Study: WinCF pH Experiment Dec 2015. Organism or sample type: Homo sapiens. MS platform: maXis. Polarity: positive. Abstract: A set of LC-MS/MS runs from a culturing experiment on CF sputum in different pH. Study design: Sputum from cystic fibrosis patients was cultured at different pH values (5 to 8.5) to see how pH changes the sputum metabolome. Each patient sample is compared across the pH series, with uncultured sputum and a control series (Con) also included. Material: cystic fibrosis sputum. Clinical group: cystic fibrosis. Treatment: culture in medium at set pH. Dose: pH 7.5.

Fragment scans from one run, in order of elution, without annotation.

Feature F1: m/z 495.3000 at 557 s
strong (>30%): 495.3004
medium (5-30%): 184.0723 254.2458
weak (<5%): 130.0874 152.1427 154.1205 173.1275 269.2682 379.3279 478.5049

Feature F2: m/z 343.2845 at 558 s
strong (>30%): 184.0714 264.2670 265.2774
medium (5-30%): 111.1184 200.1479 242.0846 284.2938 285.2754 341.2687 341.3661

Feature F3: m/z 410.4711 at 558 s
strong (>30%): 410.4715
medium (5-30%): 124.9971 184.0738 186.2185 242.2824 243.2906 264.2642 266.2686 270.3119 292.2976

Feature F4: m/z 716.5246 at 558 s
strong (>30%): 184.0729
medium (5-30%): 185.0748 337.2713 575.5061 576.5061 577.5201
weak (<5%): 265.2486 378.2760 578.5265 655.4608

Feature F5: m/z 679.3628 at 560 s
strong (>30%): 279.1143 335.1716 509.1877 510.1907 536.5018 537.5098 538.5204 565.2488 566.2451 643.2903

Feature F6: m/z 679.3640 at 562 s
strong (>30%): 227.2005 536.5034 537.5092
medium (5-30%): 149.0219 286.3058 335.1732 538.5246 565.2365 676.5874 677.5501

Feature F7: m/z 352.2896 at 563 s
strong (>30%): 184.0717 264.2669
medium (5-30%): 124.9990 256.2600 265.2686
weak (<5%): 121.0690 149.1333 185.0739 186.0749 323.2205

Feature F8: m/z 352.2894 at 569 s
strong (>30%): 184.0716 264.2657
medium (5-30%): 185.0757 265.2703 287.1786 314.1906
weak (<5%): 95.1008 175.0735 256.2606 257.2666

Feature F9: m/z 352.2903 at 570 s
strong (>30%): 184.0724 264.2675
medium (5-30%): 125.0005 185.0770 265.2712 314.1841
weak (<5%): 104.1108 179.1050 222.2225 256.2578

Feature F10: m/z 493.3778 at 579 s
strong (>30%): 405.3243 433.3202 434.3291 451.3305
medium (5-30%): 111.1265 133.1029 237.2309 406.3286 435.3182 478.5166

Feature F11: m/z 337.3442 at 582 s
strong (>30%): 88.0754 95.0879 109.1011 123.1249 135.1206 148.0969 172.1764 184.2087 270.3125 335.1925

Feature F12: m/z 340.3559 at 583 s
strong (>30%): 340.3565
medium (5-30%): 109.0638 114.0563 132.0809 159.1506 166.0628 167.1431 184.0723 270.3082 298.3060

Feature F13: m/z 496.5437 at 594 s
strong (>30%): 494.5622 496.5438
medium (5-30%): 98.9864 109.1033 149.0833 254.2836 268.2986 269.2382 282.3149 478.5295

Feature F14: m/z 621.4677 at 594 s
strong (>30%): 264.2686 265.2708 282.2781 560.4023 561.4545 618.6021 619.4166 621.4645
medium (5-30%): 283.2798 619.5977

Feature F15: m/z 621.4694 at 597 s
strong (>30%): 264.2653 265.2651 619.4153 621.4663
medium (5-30%): 236.2391 508.5475 559.3988 561.4307 562.5165 619.5916

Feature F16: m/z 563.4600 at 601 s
strong (>30%): 284.2928 501.3858 503.4073 503.4518 520.5889 561.4106 563.4658
medium (5-30%): 501.4289 502.4250 561.4471

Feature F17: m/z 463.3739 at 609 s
strong (>30%): 111.0491 135.1138 167.0686 183.0586 214.2642 242.2792 261.1456 282.2736 419.3662 446.3077

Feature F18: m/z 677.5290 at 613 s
strong (>30%): 184.0719 675.4817 675.5931 677.5307
medium (5-30%): 124.0809 166.0973 264.2670 538.5314 555.4335 674.6021

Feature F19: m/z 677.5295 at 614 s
strong (>30%): 184.0728 674.6030 675.4858 675.5931 677.5319
medium (5-30%): 185.0724 615.4585 617.5010 674.5330 674.5617

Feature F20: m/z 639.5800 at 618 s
strong (>30%): 639.5805
medium (5-30%): 121.0735 130.1599 145.0599 183.0533 259.1770 401.3885 520.5027 637.4349 637.5802

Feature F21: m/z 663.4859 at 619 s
strong (>30%): 663.4876
medium (5-30%): 124.0852 480.4494 510.5530 521.4612 601.4380 603.4486 604.4562 661.4670 661.5458

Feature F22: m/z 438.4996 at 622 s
strong (>30%): 244.2612 438.5013
medium (5-30%): 119.0885 167.1398 193.1087 226.2495 316.2241 387.1791 397.0871 422.4968

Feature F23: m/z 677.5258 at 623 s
strong (>30%): 184.0716 675.4824 675.5848 677.5289
medium (5-30%): 149.0212 615.4572 617.5115 674.5604 674.5991 675.6640

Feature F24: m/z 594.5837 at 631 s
strong (>30%): 264.2663 327.3367 591.4932
medium (5-30%): 184.0719 252.2659 265.2697 282.2780 309.2950 480.5103 492.5400

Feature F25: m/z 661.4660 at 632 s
strong (>30%): 661.4647
medium (5-30%): 124.0874 151.1148 243.0839 247.2091 265.1936 305.2063 373.1244 511.5666 659.4432

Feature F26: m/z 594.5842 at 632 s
strong (>30%): 264.2664 310.3097
medium (5-30%): 252.2674 265.2692 282.2760 325.3188 480.5159 531.4645 532.4424 591.4736

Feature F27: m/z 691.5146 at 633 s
strong (>30%): 550.5134 631.4876 689.4962 691.5085
medium (5-30%): 93.0926 123.1165 142.0260 436.4942 630.4743 689.5544

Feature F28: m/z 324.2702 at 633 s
strong (>30%): 324.2713
medium (5-30%): 99.0149 99.0281 99.0440 126.0377 186.2193 210.2160 214.2501 310.1540 322.3025

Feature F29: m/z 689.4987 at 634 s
strong (>30%): 689.4945
medium (5-30%): 123.1164 124.0891 184.0708 185.0709 548.4743 550.5237 629.4719 648.5229 687.5623

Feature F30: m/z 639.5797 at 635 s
strong (>30%): 639.5814
medium (5-30%): 153.1300 172.0776 177.0917 286.3082 369.3702 457.5237 510.5669 583.5593 637.6640

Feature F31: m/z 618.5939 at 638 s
strong (>30%): 264.2676 307.3067 308.2907 336.3228 615.5687 616.5666 618.5921
medium (5-30%): 325.3199 353.3504 616.4860

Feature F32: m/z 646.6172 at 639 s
strong (>30%): 264.2661 646.6243
medium (5-30%): 124.0824 166.0986 262.2491 265.2704 282.2767 353.3456 536.5875 643.5915

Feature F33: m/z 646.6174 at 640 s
strong (>30%): 262.2529 264.2664 265.2673 282.2783 644.5994
medium (5-30%): 166.0943 252.2652 285.2393 585.5100 646.6263

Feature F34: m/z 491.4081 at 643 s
strong (>30%): 95.0861 97.1009 123.1163 242.2851 243.1807 254.2517 255.2589 489.3872 489.4197 489.5082

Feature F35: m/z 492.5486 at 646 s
strong (>30%): 492.5508
medium (5-30%): 125.1384 242.2448 242.2824 256.3145 267.2853 270.3156 478.5404 490.4256 490.5302

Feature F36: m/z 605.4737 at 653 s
strong (>30%): 543.4468 544.4346 545.4537 603.4595 605.4722
medium (5-30%): 175.1526 195.1092 321.2268 324.3119 546.4556

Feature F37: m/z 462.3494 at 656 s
strong (>30%): 242.2836 462.3469
medium (5-30%): 97.1031 123.1231 126.1390 137.1319 215.1795 234.2317 364.1627 403.3228

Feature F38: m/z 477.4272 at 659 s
strong (>30%): 132.0400 188.9555 279.2031 282.2740 327.2004 431.3671 432.4495 449.4832 475.4238 475.5049

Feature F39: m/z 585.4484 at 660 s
strong (>30%): 585.4468
medium (5-30%): 97.1009 298.3086 307.2735 311.2893 429.4436 529.4249 582.5880 583.4661 583.5916

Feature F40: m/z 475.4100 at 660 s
strong (>30%): 472.4889 473.3888 473.4886
medium (5-30%): 118.0847 147.0805 150.0558 209.1047 307.1885 333.2836 473.4297

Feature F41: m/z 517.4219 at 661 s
strong (>30%): 514.5341 515.5378
medium (5-30%): 124.0874 165.1651 175.1499 235.2169 515.3559 515.3917 515.4410 517.4247

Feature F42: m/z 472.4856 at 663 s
strong (>30%): 472.4854
medium (5-30%): 126.1341 185.0704 246.2714 258.2686 348.3175 403.0886 469.5435 470.3738 470.5155

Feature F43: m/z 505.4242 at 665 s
strong (>30%): 256.2613 284.2942 503.3980 503.4444
medium (5-30%): 110.1042 123.0388 125.0268 266.2813 293.1982 502.3823

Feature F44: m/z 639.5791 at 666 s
strong (>30%): 639.5756
medium (5-30%): 97.1067 139.1502 214.1101 218.1959 221.2338 264.2662 283.2643 286.3058 597.6361

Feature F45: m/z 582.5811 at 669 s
strong (>30%): 165.0930 282.3124 298.3086 582.5794
medium (5-30%): 177.0858 265.2713 286.3081 311.2906 521.5806 539.4329

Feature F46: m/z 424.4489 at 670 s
strong (>30%): 424.4506
medium (5-30%): 98.0984 109.1012 154.1597 172.1691 184.0713 281.1725 312.3184 360.2308 422.4288

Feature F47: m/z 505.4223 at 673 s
strong (>30%): 97.0990 157.0014 242.2781 256.2641 264.2687 268.3165 284.2961 316.1551 503.4100 503.4550

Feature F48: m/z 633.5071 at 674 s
strong (>30%): 264.2684 268.2961 571.4700 574.4775 631.4955 633.5042
medium (5-30%): 510.5682 573.4839 630.6564 631.3605

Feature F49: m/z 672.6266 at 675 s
strong (>30%): 672.6253
medium (5-30%): 123.0855 125.1359 139.1504 184.0681 311.2586 560.4920 615.5653 616.5692 669.6017

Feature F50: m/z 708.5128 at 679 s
strong (>30%): 551.3282 552.3245 607.3909 608.3948 663.4507 664.4542 706.5559
medium (5-30%): 184.0707 221.2224 495.2632

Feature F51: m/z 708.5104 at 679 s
strong (>30%): 552.3354 607.3909 608.3980 663.4529 664.4523 705.5682
medium (5-30%): 184.0714 551.3304 553.3317 706.5715

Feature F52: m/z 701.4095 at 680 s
strong (>30%): 184.0710 701.4073
medium (5-30%): 161.0213 163.1479 166.0967 254.0883 337.2658 364.2493 560.4959 562.5143

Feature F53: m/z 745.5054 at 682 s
strong (>30%): 184.0716 605.5507 685.4249
medium (5-30%): 265.2476 603.5302 606.5535 607.3862 608.3873 687.5624 743.5961

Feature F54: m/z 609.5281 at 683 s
strong (>30%): 609.5292
medium (5-30%): 109.0989 111.1160 137.1359 242.1828 310.2998 341.3513 549.6152 606.5270 606.6934

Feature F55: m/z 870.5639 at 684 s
strong (>30%): 207.1215 209.1038
medium (5-30%): 124.0908 150.0644 165.1134 204.1139 205.1039 205.1471 208.1124 210.1061

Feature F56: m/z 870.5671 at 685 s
strong (>30%): 165.1120 207.1214 209.1056
medium (5-30%): 149.0674 204.1252 205.1385 208.1117 210.1088 211.0826 868.6856

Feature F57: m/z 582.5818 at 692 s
strong (>30%): 298.3074 311.2935 582.5817
medium (5-30%): 254.2801 255.2870 282.3100 299.3103 312.2969 520.5772 536.5694

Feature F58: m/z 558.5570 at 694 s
strong (>30%): 558.5544
medium (5-30%): 110.0728 118.0865 194.1270 282.2720 306.2781 344.3512 517.5245 556.5482 556.5790

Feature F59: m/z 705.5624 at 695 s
strong (>30%): 184.0717 703.6174 705.5547
medium (5-30%): 106.9545 109.0741 186.1238 381.1837 510.5675 643.5932 703.5128

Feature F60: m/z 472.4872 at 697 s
strong (>30%): 470.3830 472.4849
medium (5-30%): 200.9502 219.2133 233.0797 309.1149 327.1895 417.2201 427.1989 469.3219

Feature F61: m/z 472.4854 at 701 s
strong (>30%): 472.4838
medium (5-30%): 132.0991 147.1237 166.1320 260.2564 282.3102 307.2613 405.3589 426.3727 453.4585

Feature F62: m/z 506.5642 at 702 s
strong (>30%): 254.2821 256.2639 258.2790 284.2919 285.2963 504.5457 506.5655
medium (5-30%): 282.3129 286.3098 492.5499

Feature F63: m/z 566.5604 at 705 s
strong (>30%): 283.2607 311.2933 566.5641
medium (5-30%): 264.2678 265.2669 282.2756 284.2933 563.5284 564.5104 564.6053

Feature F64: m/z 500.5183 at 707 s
strong (>30%): 497.5723 498.5492 500.5166
medium (5-30%): 242.2758 254.2774 255.2887 283.3096 479.5319 496.5609 497.3759

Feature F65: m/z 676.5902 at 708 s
strong (>30%): 125.0935 143.0779 494.5674 673.5304 674.5699 676.5967
medium (5-30%): 292.3153 495.5671 673.5680 673.6198

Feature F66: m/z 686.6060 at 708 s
strong (>30%): 189.1108 207.0410 359.0267 494.5581 534.5091 562.5132 619.5229 629.5579 683.2305 686.6024

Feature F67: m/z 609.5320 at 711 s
strong (>30%): 609.5310
medium (5-30%): 252.2885 264.2710 307.2966 328.2836 338.3364 461.3543 494.5218 606.5602 606.5903

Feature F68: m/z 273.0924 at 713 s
strong (>30%): 148.0878 230.1375 231.1201
medium (5-30%): 104.0533 132.0399 149.0737 150.1021 151.0692 163.0996 172.0812

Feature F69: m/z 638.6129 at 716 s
strong (>30%): 264.2660
medium (5-30%): 124.1288 252.2709 265.2724 282.2767 301.3015 459.4519 494.5670 602.5903 636.6842

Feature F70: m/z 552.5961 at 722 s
strong (>30%): 492.5469 550.6168 552.6031
medium (5-30%): 254.2798 264.2672 268.2942 282.3123 493.5445 494.5607 532.5347

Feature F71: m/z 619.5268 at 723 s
strong (>30%): 559.5001 619.5272
medium (5-30%): 98.0729 109.0992 264.2651 282.2759 560.5122 617.4750 617.5126 617.5919

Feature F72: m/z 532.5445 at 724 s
strong (>30%): 532.5451
medium (5-30%): 165.0986 205.1195 268.2960 435.1984 473.4216 488.5232 529.5594 530.4918 530.5541

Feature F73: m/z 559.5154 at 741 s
strong (>30%): 557.5845 559.5154
medium (5-30%): 221.1985 299.3046 308.2939 308.3429 324.3228 522.5566 556.5858 557.4861

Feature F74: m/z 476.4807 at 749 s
strong (>30%): 476.4825
medium (5-30%): 124.0877 186.0616 245.1062 313.1926 361.2125 363.1722 366.3309 473.3412 474.3484

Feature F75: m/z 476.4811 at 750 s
strong (>30%): 476.4840
medium (5-30%): 95.0842 137.0549 150.1022 211.1132 211.2346 227.0883 240.2615 293.2126 429.3310

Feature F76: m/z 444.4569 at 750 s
strong (>30%): 444.4533
medium (5-30%): 135.0008 166.0939 184.0743 306.2869 384.1440 399.3307 407.3152 413.1817 441.3080

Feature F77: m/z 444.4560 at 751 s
strong (>30%): 444.4555
medium (5-30%): 127.1165 133.1068 135.0102 149.1395 184.0718 308.1445 331.1466 375.0815 441.3671

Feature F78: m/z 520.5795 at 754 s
strong (>30%): 520.5801
medium (5-30%): 109.1032 121.1039 161.1252 264.2646 268.2939 282.2776 296.3312 506.5206 518.5023

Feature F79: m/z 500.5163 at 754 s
strong (>30%): 500.5166
medium (5-30%): 119.0845 132.1036 135.0045 179.1101 253.0621 272.2934 295.1519 349.2047 497.5734

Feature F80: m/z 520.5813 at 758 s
strong (>30%): 520.5799
medium (5-30%): 121.0964 264.2666 270.2761 270.3129 282.3124 286.3100 482.5288 518.5263 518.5364

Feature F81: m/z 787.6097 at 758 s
strong (>30%): 184.0706 787.6129
medium (5-30%): 124.0848 127.0892 185.0763 339.2894 340.2546 607.5760 784.5767 785.6600

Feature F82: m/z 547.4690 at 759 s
strong (>30%): 111.0449 203.0661 235.1354 254.2831 282.2756 284.3022 305.1428 545.5019 545.5759 547.4683

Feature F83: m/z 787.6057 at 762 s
strong (>30%): 184.0730 787.6074
medium (5-30%): 124.0884 127.1252 164.0123 185.0759 192.1192 339.2885 588.5662 605.5359

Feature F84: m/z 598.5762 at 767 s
strong (>30%): 311.2923 596.6101
medium (5-30%): 104.0699 121.1000 301.1444 385.2400 492.5486 579.6287 595.5221 596.5328

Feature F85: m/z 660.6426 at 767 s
strong (>30%): 658.6049 660.6429
medium (5-30%): 152.1526 264.2668 292.2979 306.1445 521.4792 538.4752 591.5034 601.5303

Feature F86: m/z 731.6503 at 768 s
strong (>30%): 184.0719 339.2901 729.5992 731.6536
medium (5-30%): 140.1205 149.0325 181.1195 185.0735 338.2767 483.5363

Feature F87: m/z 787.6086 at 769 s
strong (>30%): 184.0712 339.2854 787.5998
medium (5-30%): 124.0859 133.0881 166.0936 446.3329 729.6418 785.6612 785.7079

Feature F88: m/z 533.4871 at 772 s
strong (>30%): 111.0951 224.2329 254.2792 269.2435 282.2724 419.2640 494.5163 531.3974 531.4672 531.5291

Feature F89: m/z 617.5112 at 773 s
strong (>30%): 617.5088
medium (5-30%): 147.0441 195.0978 225.0852 306.2718 308.2969 423.3526 495.3478 615.5509 615.6635

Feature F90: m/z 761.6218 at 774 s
strong (>30%): 184.0728 761.6225
medium (5-30%): 185.0753 339.2907 340.2911 386.3008 482.5214 757.6251 758.6558 759.5731

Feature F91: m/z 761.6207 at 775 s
strong (>30%): 184.0716
medium (5-30%): 185.0753 483.5246 643.5195 699.6246 758.5699 758.6168 759.5838 759.6780 761.6275

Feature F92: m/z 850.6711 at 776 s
strong (>30%): 184.0705 850.6745
medium (5-30%): 168.1083 192.1218 226.9473 482.5637 536.6033 567.3456 607.5618 717.6049

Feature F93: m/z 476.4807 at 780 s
strong (>30%): 476.4798
medium (5-30%): 124.0906 135.1159 175.0786 184.0711 240.2686 307.1878 328.0811 449.4624 474.3556

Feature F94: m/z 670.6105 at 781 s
strong (>30%): 670.6129
medium (5-30%): 125.1325 148.9763 162.1022 162.9953 190.1291 260.9494 395.3156 401.1232 613.5150

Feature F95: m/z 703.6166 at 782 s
strong (>30%): 184.0717 701.5720 703.6160
medium (5-30%): 266.2789 338.2784 339.2849 483.5322 561.5421 643.5831 700.6578

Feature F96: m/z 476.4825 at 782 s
strong (>30%): 476.4819
medium (5-30%): 99.0440 137.1108 165.1295 172.1143 183.0966 240.2666 241.2720 263.1384 271.0164

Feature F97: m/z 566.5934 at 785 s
strong (>30%): 282.3130 520.5838
medium (5-30%): 252.2658 264.2649 279.1624 283.3141 284.2915 284.3239 506.5598 521.5854

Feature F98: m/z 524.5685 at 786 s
strong (>30%): 254.2829 522.5966 524.5753
medium (5-30%): 268.2990 270.3115 282.3135 464.5212 482.5222 507.5388 521.5837

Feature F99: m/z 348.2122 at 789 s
strong (>30%): 148.0877 230.1378
medium (5-30%): 97.0636 189.1139 206.1386 207.1215 229.7919 231.1367 248.1526 275.1054

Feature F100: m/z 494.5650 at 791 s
strong (>30%): 494.5663
medium (5-30%): 97.1048 133.0790 457.8211
weak (<5%): 191.0955 204.9971 418.1868 475.2185 477.8221 478.8177

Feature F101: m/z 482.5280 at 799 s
strong (>30%): 482.5270
medium (5-30%): 184.0980 186.9220 254.2821 279.9302 282.3184 293.0927 338.8367 464.5167 480.3971

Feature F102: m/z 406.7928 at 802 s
strong (>30%): 184.0717 264.2655 331.2135
medium (5-30%): 95.0891 313.2042 321.2119 335.1647 337.1980 339.2220 355.1907

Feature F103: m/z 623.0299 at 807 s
strong (>30%): 106.0683 166.0807 204.0815 264.2677 293.9955 445.8247 540.1776 603.3645 621.4006 623.0355
